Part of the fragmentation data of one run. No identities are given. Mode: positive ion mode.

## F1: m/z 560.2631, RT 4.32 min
560.262[100];505.120[11];482.047[13];481.200[25];459.184[11];455.257[11];450.270[12];399.095[12];396.803[16];348.211[12];342.155[11];315.094[13];274.121[12];240.933[14];209.081[15];206.128[11];170.140[12];136.003[11]

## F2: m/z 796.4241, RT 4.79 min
563.288[18];560.263[19];554.251[29];541.277[27];540.285[22];539.280[34];538.279[100];533.324[62];516.303[35];499.334[16];498.291[76];481.284[52];480.277[41];464.284[19];462.265[37];461.228[17];413.977[16];337.251[19]

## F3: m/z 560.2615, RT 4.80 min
560.262[100];558.302[8];558.240[18];557.249[14];557.241[9];556.238[12];555.239[11];552.648[8];525.248[7];465.290[9];463.264[10];462.277[9];337.249[7];296.246[8];280.117[9];252.179[8];209.130[8];126.023[9]

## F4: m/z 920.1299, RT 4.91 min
918.460[88];874.832[67];862.097[97];822.842[91];811.777[70];777.042[68];763.932[74];755.849[70];721.726[74];677.916[71];677.197[70];644.868[91];644.360[100];516.298[80];349.192[83];331.152[72];297.202[71];230.123[67]

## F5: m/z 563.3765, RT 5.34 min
563.375[100];539.253[9];525.016[9];515.205[12];483.318[10];483.248[14];466.257[10];465.244[17];447.250[13];441.197[11];357.961[11];355.262[13];337.092[11];281.113[11];269.184[10];266.023[10];167.113[9];160.151[14]

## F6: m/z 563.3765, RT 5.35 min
563.377[100];535.236[10];519.238[9];475.133[10];465.251[21];446.213[11];415.126[11];410.131[9];355.651[10];354.030[11];337.224[9];284.211[10];279.722[10];254.153[11];233.075[10];224.149[10];186.086[10];169.022[10]

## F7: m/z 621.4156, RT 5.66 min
621.418[100];558.660[11];541.013[12];540.001[12];530.079[12];510.555[11];439.787[11];396.982[12];339.223[11];331.141[13];324.099[14];310.990[12];265.000[11];230.962[12];194.992[12];189.092[13];136.040[20];110.074[14]

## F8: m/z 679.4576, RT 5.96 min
679.462[100];552.326[7];519.963[7];496.828[10];487.949[8];463.129[8];384.265[7];337.111[9];309.086[11];305.226[9];299.130[9];286.696[8];282.010[8];261.092[10];258.149[14];240.875[9];209.136[8];129.065[7]

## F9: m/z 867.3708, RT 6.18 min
773.301[3];760.008[3];605.557[3];456.175[6];455.164[13];454.171[26];453.168[100];453.055[3];445.173[3];437.194[4];391.425[3];380.863[4];312.872[3];291.988[3];271.721[3];257.836[4];207.876[3];184.177[3]

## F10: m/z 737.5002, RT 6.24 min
737.502[100];652.986[9];618.080[9];596.260[13];583.817[13];564.292[11];539.010[10];530.593[10];471.134[10];469.858[10];437.257[10];435.015[9];417.252[9];387.252[9];277.741[10];270.151[15];162.074[14];148.948[10]

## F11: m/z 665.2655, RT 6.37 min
665.267[38];663.107[13];622.124[12];573.016[16];557.097[12];525.663[12];485.203[11];476.087[14];385.267[14];378.086[11];304.996[12];286.990[100];283.024[16];268.985[18];234.988[12];133.100[15];124.932[12];107.099[14]

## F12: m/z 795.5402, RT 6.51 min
795.541[100];792.589[17];740.905[15];702.253[14];673.115[17];668.132[14];594.696[20];548.143[13];533.255[17];522.304[17];521.219[17];491.199[14];351.275[14];342.092[19];184.114[20];184.067[17];117.096[15];115.966[15]

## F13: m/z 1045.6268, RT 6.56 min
570.258[8];568.337[15];548.268[19];544.334[28];542.325[23];526.298[14];524.278[10];522.338[11];521.341[40];520.427[10];520.338[100];502.315[7];502.282[6];492.571[7];460.275[10];385.272[8];351.097[6];184.073[13]

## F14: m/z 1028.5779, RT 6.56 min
549.290[7];548.272[13];528.293[12];527.296[30];526.294[100];524.272[17];522.349[6];508.288[17];504.296[9];503.301[28];502.385[8];502.294[62];500.282[6];484.285[22];386.281[8];385.274[19];362.279[8];361.266[13]

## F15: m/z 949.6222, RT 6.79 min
873.427[4];827.450[4];585.190[4];519.328[8];518.319[14];515.337[4];498.339[13];498.258[6];497.342[33];496.952[5];496.340[100];479.716[4];479.334[4];477.324[6];390.128[5];201.920[5];184.070[4];104.105[13]

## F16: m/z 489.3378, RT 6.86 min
489.338[100];487.310[10];437.178[22];400.106[13];383.153[15];382.432[10];371.116[14];366.143[10];363.341[17];317.322[12];291.690[10];288.163[12];264.806[10];250.865[11];184.078[10];150.008[13];142.959[16];86.096[13]

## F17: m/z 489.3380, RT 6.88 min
489.336[100];451.136[10];433.353[10];427.131[11];419.182[18];405.163[10];391.079[10];386.153[16];383.147[15];371.167[16];365.154[10];331.217[12];284.915[12];264.873[11];233.087[15];210.071[11];190.055[10];86.092[12]

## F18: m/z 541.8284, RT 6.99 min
539.417[13];531.930[11];504.269[10];486.268[51];485.264[100];480.997[10];428.226[15];372.196[11];326.962[12];285.255[12];280.327[12];225.127[14];175.967[16];146.980[15];105.107[10];104.106[56];86.111[11];52.955[10]

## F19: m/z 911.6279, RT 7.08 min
911.628[100];907.663[11];860.060[17];823.098[10];819.247[13];781.542[11];649.206[11];631.090[10];622.942[15];581.527[14];526.442[21];449.006[15];394.226[10];313.266[13];233.181[10];233.157[10];197.080[14];176.146[15]

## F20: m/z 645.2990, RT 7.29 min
645.294[70];609.290[10];553.270[10];467.241[11];466.241[30];465.357[13];465.237[100];460.810[10];424.883[16];357.121[20];305.001[10];303.243[11];286.991[78];177.862[17];141.050[9];125.130[12];124.083[18];121.157[9]

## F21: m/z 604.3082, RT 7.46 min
601.323[13];546.349[54];503.259[15];488.281[12];487.277[100];478.393[13];466.219[13];354.708[18];346.023[13];341.294[14];339.216[10];331.221[12];273.119[13];152.892[13];146.981[12];104.105[11];98.983[12];86.100[16]

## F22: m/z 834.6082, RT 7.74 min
832.588[9];820.232[8];673.008[7];652.529[18];651.532[22];537.390[8];527.789[8];517.166[8];473.203[7];384.097[9];326.301[8];268.275[10];227.237[9];223.079[8];184.073[100];173.023[8];164.999[10];86.092[9]

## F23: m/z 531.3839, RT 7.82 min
531.386[100];529.319[8];470.236[8];461.215[8];413.207[9];361.267[8];344.228[12];343.215[9];342.313[9];340.161[8];319.045[8];311.909[10];272.879[8];203.094[9];159.006[10];143.014[8];107.971[9];107.052[9]

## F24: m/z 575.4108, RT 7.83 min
575.417[100];573.359[10];499.139[8];479.332[10];449.052[8];401.187[11];383.229[9];371.161[8];337.100[11];336.965[8];313.276[10];303.149[11];242.281[13];238.155[7];229.936[11];190.042[9];177.084[12];126.041[10]

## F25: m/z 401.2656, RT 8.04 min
401.263[11];399.303[100];398.429[10];337.198[10];329.284[11];311.250[12];296.294[12];283.247[13];263.223[12];241.199[10];214.957[11];172.133[14];161.965[11];147.115[13];134.012[10];122.107[11];114.970[13];105.078[13]

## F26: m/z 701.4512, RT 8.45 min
598.426[4];557.243[5];431.176[4];388.164[4];387.240[4];378.331[4];375.216[7];374.213[31];373.211[100];373.173[5];369.264[4];306.272[4];211.020[4];184.074[31];183.985[4];172.101[5];159.980[4];124.998[4]

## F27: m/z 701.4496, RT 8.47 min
480.269[5];423.193[5];421.257[5];378.334[5];375.222[5];374.211[12];373.210[100];370.070[5];335.219[6];305.254[9];302.765[5];270.749[7];268.073[5];231.043[5];201.212[5];184.073[29];169.198[6];86.093[6]

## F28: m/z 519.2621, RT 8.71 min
519.261[100];517.364[16];517.355[14];516.858[14];479.302[15];476.382[21];474.276[15];452.920[18];381.173[14];363.170[19];352.816[14];325.206[15];251.016[15];197.113[18];187.037[16];185.006[16];163.006[13];136.967[21]

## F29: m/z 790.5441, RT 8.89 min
790.533[19];786.629[13];750.943[11];748.494[11];747.490[13];653.552[19];652.540[15];649.508[13];569.310[12];436.271[12];186.080[18];185.077[18];184.072[100];145.095[12];125.137[15];123.084[12];95.084[12];77.035[14]

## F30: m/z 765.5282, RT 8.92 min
761.574[20];628.538[37];627.534[76];627.475[13];625.522[12];624.510[11];623.509[32];437.185[12];354.277[13];343.270[10];341.304[30];330.273[13];314.283[13];269.223[14];204.181[11];185.073[19];184.073[100];164.008[12]

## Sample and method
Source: Mus musculus
Acquired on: maXis
Sex: female
Genotype: germ free
Health: healthy
Extract: ethanol-water (9:1)
Method: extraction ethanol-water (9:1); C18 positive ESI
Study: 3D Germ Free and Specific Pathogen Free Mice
